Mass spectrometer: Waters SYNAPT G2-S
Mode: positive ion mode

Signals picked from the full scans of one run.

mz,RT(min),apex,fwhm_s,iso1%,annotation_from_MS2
747.4638,10.10,5.2e3,12,-,
794.0583,10.10,4.3e3,20,-,
762.5774,10.10,2.6e3,29,-,
758.5678,10.16,6.8e5,29,42,
781.0498,10.16,9.0e3,37,24,
369.2970,10.16,2.6e3,20,-,
600.4109,10.16,2.5e3,17,-,
780.5500,10.30,1.4e6,17,43,
796.5237,10.30,2.9e5,17,42,
721.4760,10.30,2.9e4,17,39,
574.3839,10.30,7.3e3,29,28,
737.4494,10.30,7.1e3,17,29,
552.4003,10.30,4.2e3,20,28,
597.4841,10.30,3.3e3,29,46,
575.5001,10.30,2.9e3,17,-,
848.5381,10.36,6.5e3,49,53,
782.4966,10.44,6.7e3,40,-,
788.5079,10.44,3.5e3,21,-,
780.5028,10.44,2.9e3,28,77,
770.0529,10.44,2.8e3,32,-,
802.5358,10.44,2.2e3,24,-,
284.2951,10.50,2.0e4,17,-,
413.2653,10.77,9.7e3,16,27,
810.5977,10.77,3.0e3,53,-,PC 38:4; C46H84NO8P [M+H]+
615.4942,10.83,2.5e3,16,-,
806.5642,10.91,3.0e4,17,48,
834.5982,10.91,1.6e4,33,59,PC 40:6; C48H84NO8P [M+H]+
822.5387,10.91,1.1e4,17,47,
832.5777,10.91,4.5e3,17,44,
338.3410,11.05,5.0e3,24,-,
848.5284,11.11,1.1e4,20,50,
752.4857,11.17,7.2e3,25,-,
818.5252,11.17,5.1e3,20,-,
791.5577,11.17,3.2e3,12,-,
838.5512,11.17,2.6e3,12,-,
312.3259,11.24,9.6e3,20,-,
717.5071,11.24,2.1e3,28,-,
829.5562,11.30,2.4e3,25,65,
124.0872,11.44,6.5e3,200,-,
279.0932,11.44,2.2e3,136,26,
743.5251,11.58,2.2e3,16,34,
229.1412,11.63,2.5e3,217,20,
708.5094,11.77,9.7e4,16,45,
663.4510,11.77,3.3e4,16,47,
685.4335,11.77,2.9e4,16,-,
607.3891,11.77,7.8e3,16,-,
829.5282,11.77,2.6e3,21,-,
804.5517,11.85,3.1e4,28,45,PC 38:7; C46H78NO8P [M+H]+
826.5333,11.85,1.5e4,25,54,
778.5344,11.85,4.7e3,40,49,PC 36:6; C44H76NO8P [M+H]+
830.5676,11.91,4.7e4,20,48,
842.5084,11.91,7.5e3,23,48,
810.5983,12.32,1.2e4,43,53,PC 38:4; C46H84NO8P [M+H]+
754.5341,12.32,2.8e3,53,35,
792.5525,12.38,3.9e3,25,59,
814.5332,12.38,2.5e3,20,54,
818.5658,12.38,2.4e3,36,58,
848.5542,12.45,4.4e3,40,43,
780.5515,12.57,8.8e4,20,43,PC 36:5; C44H78NO8P [M+H]+
802.5339,12.57,4.1e4,20,50,C44H78NO8P [M+Na]+
818.5076,12.57,2.2e4,20,46,C44H78KNO8P+
815.5421,12.57,2.0e3,15,55,
795.5048,12.65,3.1e3,20,-,
847.5280,12.79,2.4e3,36,38,
829.0506,12.98,4.6e3,45,-,
128.1437,13.18,3.5e3,22,-,
102.1279,13.18,3.3e3,17,-,
103.9558,13.26,1.3e4,21,-,
144.9823,13.26,6.7e3,21,-,
105.9540,13.26,6.5e3,21,-,
146.9805,13.26,3.4e3,24,-,
359.2400,13.32,3.1e3,22,-,
229.1412,13.32,2.1e3,46,-,
804.5494,13.40,1.1e6,16,45,
820.5231,13.40,4.1e5,16,45,
828.5494,13.40,3.6e5,21,47,C46H80NO8P [M+Na]+
830.5636,13.40,3.5e5,16,42,
844.5234,13.40,1.4e5,21,44,
846.5363,13.40,1.4e5,16,45,
778.5334,13.40,5.4e4,16,48,
745.4755,13.40,3.1e4,16,-,
798.5378,13.40,2.4e4,16,43,
817.5550,13.40,2.2e4,12,44,
794.5068,13.40,2.1e4,12,-,
812.5186,13.40,2.0e4,12,62,
802.5339,13.40,1.7e4,16,59,
816.5492,13.40,1.7e4,16,-,
824.5516,13.40,1.5e4,12,39,
761.4478,13.40,1.3e4,16,-,
769.4758,13.40,1.3e4,26,50,
806.0547,13.40,7.9e3,12,-,
818.5062,13.40,6.5e3,17,-,
621.4837,13.40,6.4e3,16,50,
772.4927,13.40,5.4e3,21,-,
808.4819,13.40,5.1e3,21,-,
784.4818,13.40,3.8e3,33,-,
734.5651,13.40,3.2e3,26,-,
645.4831,13.40,3.0e3,21,-,
795.5668,13.40,2.6e3,16,-,
782.5673,13.46,1.9e6,12,46,
